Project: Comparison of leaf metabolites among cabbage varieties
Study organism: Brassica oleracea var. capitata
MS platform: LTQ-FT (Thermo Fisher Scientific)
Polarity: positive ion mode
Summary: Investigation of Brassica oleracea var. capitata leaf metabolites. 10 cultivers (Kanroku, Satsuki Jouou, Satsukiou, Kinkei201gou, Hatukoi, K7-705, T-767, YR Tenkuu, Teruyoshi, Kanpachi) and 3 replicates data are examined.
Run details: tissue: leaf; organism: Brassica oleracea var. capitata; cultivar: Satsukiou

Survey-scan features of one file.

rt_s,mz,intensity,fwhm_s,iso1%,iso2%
3029,1114.730,9.6e3,23,-,-
3031,541.282,1.4e4,19,-,-
3031,754.546,1.4e4,29,-,-
3031,641.270,1.3e4,22,-,-
3031,430.371,1.3e4,56,-,-
3031,377.049,1.1e4,23,-,-
3033,1101.633,1.4e4,57,-,-
3033,311.994,1.1e4,7,-,-
3033,726.330,9.2e3,41,-,-
3035,780.574,8.6e3,41,-,-
3037,1084.691,3.5e4,175,-,-
3037,1125.724,1.3e4,11,-,-
3038,781.558,5.6e4,83,-,-
3038,780.537,1.6e4,9,-,-
3038,497.111,1.1e4,12,-,-
3038,1083.619,1.1e4,19,-,-
3040,802.560,2.0e4,9,-,-
3040,236.186,1.6e4,21,-,-
3040,1092.841,1.5e4,38,-,-
3040,781.520,1.2e4,30,-,-
3040,759.573,1.2e4,35,-,-
3044,768.563,3.9e4,30,44,-
3044,589.482,1.7e4,18,-,-
3044,1139.697,1.1e4,22,-,-
3044,249.206,9.6e3,32,-,-
3045,308.000,4.3e4,9,-,-
3045,1100.715,3.7e4,202,-,-
3045,729.526,1.6e4,33,-,-
3045,1369.383,1.0e4,10,-,-
3045,1136.829,9.3e3,25,-,-
3047,378.018,1.9e4,7,-,-
3047,782.560,1.6e4,30,-,-
3047,599.503,9.4e3,45,-,-
3049,1022.769,1.6e4,40,85,-
3049,1101.612,1.2e4,18,-,-
3049,781.542,1.0e4,28,-,-
3051,1121.733,1.3e4,28,-,-
3051,702.474,1.0e4,17,-,-
3052,188.019,2.8e4,10,-,-
3052,997.766,2.4e4,52,-,-
3052,737.496,1.6e4,31,-,-
3052,818.914,1.0e4,17,-,-
3054,728.523,3.9e4,99,-,-
3054,727.511,2.5e4,85,-,-
3054,1021.767,1.9e4,45,-,-
3054,740.523,1.6e4,56,-,-
3054,117.591,1.0e4,30,-,-
3054,1060.513,9.5e3,30,-,-
3056,794.505,1.4e4,10,-,-
3056,304.634,9.8e3,40,-,-
3057,308.000,3.7e4,10,-,-
3057,738.479,2.1e4,12,-,-
3057,1038.793,2.0e4,80,-,-
3057,189.018,1.9e4,33,-,-
3059,309.997,2.8e4,35,-,-
3059,1316.743,1.8e4,36,-,-
3059,1294.760,1.8e4,65,-,-
3059,378.018,1.6e4,14,-,-
3059,223.450,9.5e3,19,-,-
3061,721.453,1.3e4,9,-,-
3061,726.525,9.7e3,44,-,-
3063,188.019,3.0e4,29,-,-
3063,1019.751,2.2e4,47,-,-
3063,1320.774,1.8e4,111,-,-
3063,1040.810,1.4e4,21,-,-
3063,379.047,1.1e4,25,-,-
3063,598.490,9.2e3,23,-,-
3064,308.000,3.4e4,14,-,-
3064,828.657,2.4e4,26,-,-
3064,1093.844,1.6e4,40,-,-
3064,1014.793,1.5e4,96,-,-
3064,1107.677,1.2e4,83,-,-
3064,1102.635,9.3e3,30,-,-
3064,125.347,8.7e3,12,-,-
3064,236.187,8.5e3,9,-,-
3066,641.270,1.5e4,21,-,-
3066,702.536,1.2e4,16,-,-
3066,189.020,9.3e3,35,-,-
3066,777.233,8.9e3,26,-,-
3068,736.491,2.9e4,40,-,-
3068,1317.755,2.7e4,121,-,-
3068,235.185,1.5e4,49,-,-
3068,811.401,1.5e4,30,-,-
3068,1037.779,1.5e4,42,-,-
3068,1118.764,1.1e4,72,-,-
3068,117.591,9.6e3,33,-,-
3068,810.437,8.7e3,87,-,-
3070,336.325,2.6e4,9,-,-
3070,1101.612,1.2e4,19,-,-
3070,1041.812,9.9e3,19,-,-
3070,1120.658,8.5e3,21,-,-
3071,562.363,1.3e4,21,-,-
3073,189.018,2.0e4,18,-,-
3073,754.545,1.5e4,23,-,-
3075,188.020,3.1e4,18,-,-
3075,570.458,2.3e4,47,-,-
3075,1177.199,1.1e4,28,-,-
3077,658.510,1.9e4,42,-,-
3078,796.522,2.2e4,20,-,-
3078,733.532,2.0e4,27,-,-
3078,1341.842,1.6e4,25,-,-
3078,1441.037,1.2e4,14,107,-
3078,704.210,1.0e4,18,-,-
3080,732.530,5.0e4,28,36,-
3080,732.593,1.9e4,25,-,-
3080,732.500,1.3e4,27,-,-
3080,1465.126,1.2e4,20,-,-
3080,999.290,1.1e4,16,-,-
3082,376.021,2.7e4,21,-,-
3082,1293.757,2.3e4,110,-,-
3082,189.018,2.3e4,42,-,-
3082,366.283,1.8e4,30,-,-
3082,1101.634,1.6e4,63,-,-
3082,1139.695,1.3e4,12,-,-
3082,366.276,9.4e3,25,-,-
3084,309.997,4.0e4,14,16,-
3084,378.018,2.2e4,14,-,-
3084,641.271,1.5e4,37,-,-
3084,612.208,1.3e4,52,-,-
3084,1176.195,1.3e4,23,147,-
3084,782.561,1.1e4,30,-,-
3086,1340.838,2.0e4,34,-,-
3086,1118.652,1.9e4,62,-,-
3086,117.589,1.7e4,72,-,-
3086,366.272,1.5e4,25,-,-
3086,1464.122,1.5e4,20,-,-
3086,541.281,1.2e4,30,-,-
3087,1315.741,2.7e4,84,-,-
3087,1319.769,2.3e4,121,-,-
3087,223.451,1.0e4,35,-,-
3087,304.635,9.1e3,65,-,-
3089,378.018,1.9e4,7,-,-
3089,235.173,1.4e4,12,-,-
3089,1085.695,1.3e4,34,-,-
3089,595.473,1.1e4,16,-,-
3089,733.477,8.6e3,23,-,-
3089,733.597,8.6e3,20,-,-
3091,308.001,4.1e4,25,-,-
3091,1106.672,3.1e4,320,-,-
3091,236.186,2.0e4,14,-,-
3091,1101.768,1.3e4,105,-,-
3091,610.259,1.2e4,95,-,-
3091,1140.700,9.8e3,30,-,-
3093,382.029,3.9e4,61,-,-
3093,614.484,1.5e4,21,-,-
3093,925.274,9.8e3,26,-,-
3093,1040.812,9.4e3,35,-,-
3094,381.035,5.2e4,58,-,-
3094,1318.759,2.3e4,96,-,-
3094,1036.777,1.9e4,89,-,-
3094,555.175,1.3e4,23,-,-
3094,1039.796,1.2e4,39,-,-
3094,1102.637,1.1e4,11,-,-
3094,1015.796,1.0e4,18,-,-
3094,842.653,9.0e3,7,-,-
3096,188.019,4.0e4,9,-,-
3096,885.553,1.7e4,87,-,-
3096,1121.733,1.3e4,53,-,-
3098,871.552,1.0e4,11,-,-
3100,378.018,2.1e4,16,-,-
3100,643.588,1.6e4,148,-,-
3100,794.505,1.2e4,12,-,-
3101,188.019,3.6e4,16,-,-
3101,796.594,1.4e4,28,-,-
3101,818.915,1.1e4,37,-,-
3101,738.508,1.0e4,21,-,-
3103,308.000,4.6e4,19,-,-
3103,540.612,4.3e4,34,-,-
3103,309.998,3.8e4,44,-,-
3103,377.032,1.8e4,58,-,-
3103,561.861,1.6e4,172,-,-
3103,562.320,1.5e4,19,-,-
3103,768.312,9.7e3,21,-,-
3103,811.376,9.3e3,74,-,-
3105,392.287,3.0e4,12,-,-
3105,1125.614,2.3e4,91,-,-
3105,625.457,1.4e4,19,-,-
3105,609.238,1.1e4,84,-,-
3107,382.029,4.0e4,14,-,-
3107,235.184,3.9e4,1113,-,-
3107,628.172,1.2e4,40,-,-
3107,810.939,1.1e4,23,61,-
3108,377.037,2.7e4,32,-,-
3108,391.273,1.5e4,19,-,-
3108,1321.779,1.2e4,21,-,-
3108,726.324,1.1e4,76,-,-
3110,780.526,1.7e4,12,-,-
3112,1124.721,5.1e4,10,-,-
3112,117.590,1.5e4,134,-,-
3112,842.695,1.3e4,21,-,-
3113,776.233,2.0e4,59,70,-
3113,871.522,1.3e4,40,-,-
3113,926.269,1.2e4,19,-,-
3113,430.371,8.8e3,33,-,-
3115,188.019,3.1e4,9,-,-
3115,999.559,2.4e4,23,86,-
3115,377.046,1.5e4,46,-,-
3115,1014.500,1.0e4,47,-,-
3117,526.431,1.7e4,47,-,-
3117,851.252,1.2e4,47,-,-
